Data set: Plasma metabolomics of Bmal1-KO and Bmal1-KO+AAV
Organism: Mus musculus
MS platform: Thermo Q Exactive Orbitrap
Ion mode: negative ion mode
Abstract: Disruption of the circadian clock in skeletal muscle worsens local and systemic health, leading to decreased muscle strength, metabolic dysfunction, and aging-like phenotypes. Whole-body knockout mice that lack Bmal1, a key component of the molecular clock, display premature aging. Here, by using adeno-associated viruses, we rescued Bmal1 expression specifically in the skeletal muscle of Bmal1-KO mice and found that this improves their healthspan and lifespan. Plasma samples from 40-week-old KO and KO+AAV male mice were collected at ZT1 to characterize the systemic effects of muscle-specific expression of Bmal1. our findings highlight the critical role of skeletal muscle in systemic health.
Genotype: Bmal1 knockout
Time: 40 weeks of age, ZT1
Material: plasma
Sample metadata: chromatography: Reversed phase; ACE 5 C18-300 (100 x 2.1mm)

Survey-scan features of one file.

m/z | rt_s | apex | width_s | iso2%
71.013 | 320 | 1.5e5 | 1 | -
164.927 | 320 | 1.4e5 | 1 | -
146.983 | 320 | 1.3e5 | 45 | -
238.931 | 320 | 1.3e5 | 1 | -
160.842 | 320 | 1.2e5 | 1 | -
162.839 | 320 | 9.5e4 | 1 | -
293.049 | 320 | 9.3e4 | 2 | -
117.056 | 337 | 7.6e5 | 7 | -
185.043 | 337 | 2.2e5 | 7 | -
245.064 | 341 | 1.3e5 | 7 | -
201.038 | 342 | 1.1e5 | 27 | -
303.069 | 343 | 3.0e5 | 7 | 3
138.056 | 350 | 1.5e5 | 5 | -
250.033 | 350 | 9.9e4 | 5 | -
92.928 | 353 | 1.9e5 | 1 | -
215.032 | 353 | 1.7e5 | 1 | -
94.925 | 353 | 1.2e5 | 1 | -
185.043 | 355 | 3.9e5 | 5 | -
286.093 | 355 | 1.7e5 | 3 | -
145.050 | 355 | 1.3e5 | 6 | -
218.997 | 357 | 1.9e5 | 6 | -
88.004 | 358 | 1.1e5 | 11 | -
92.928 | 359 | 2.3e5 | 1 | -
215.032 | 359 | 2.1e5 | 1 | -
94.925 | 359 | 1.5e5 | 1 | -
188.093 | 359 | 5.6e5 | 4 | -
224.999 | 360 | 9.9e4 | 16 | -
245.114 | 360 | 4.6e5 | 3 | 2
253.083 | 361 | 1.7e5 | 3 | -
335.061 | 361 | 6.9e5 | 3 | 2
403.048 | 361 | 1.0e5 | 3 | -
268.050 | 361 | 1.6e5 | 3 | 5
215.032 | 362 | 5.5e5 | 1 | -
92.928 | 362 | 2.7e5 | 1 | -
94.925 | 362 | 1.8e5 | 1 | -
225.061 | 362 | 1.8e5 | 1 | -
217.029 | 362 | 1.7e5 | 1 | -
204.981 | 363 | 4.6e5 | 8 | 1
129.019 | 363 | 1.8e5 | 5 | -
242.943 | 364 | 1.3e5 | 158 | -
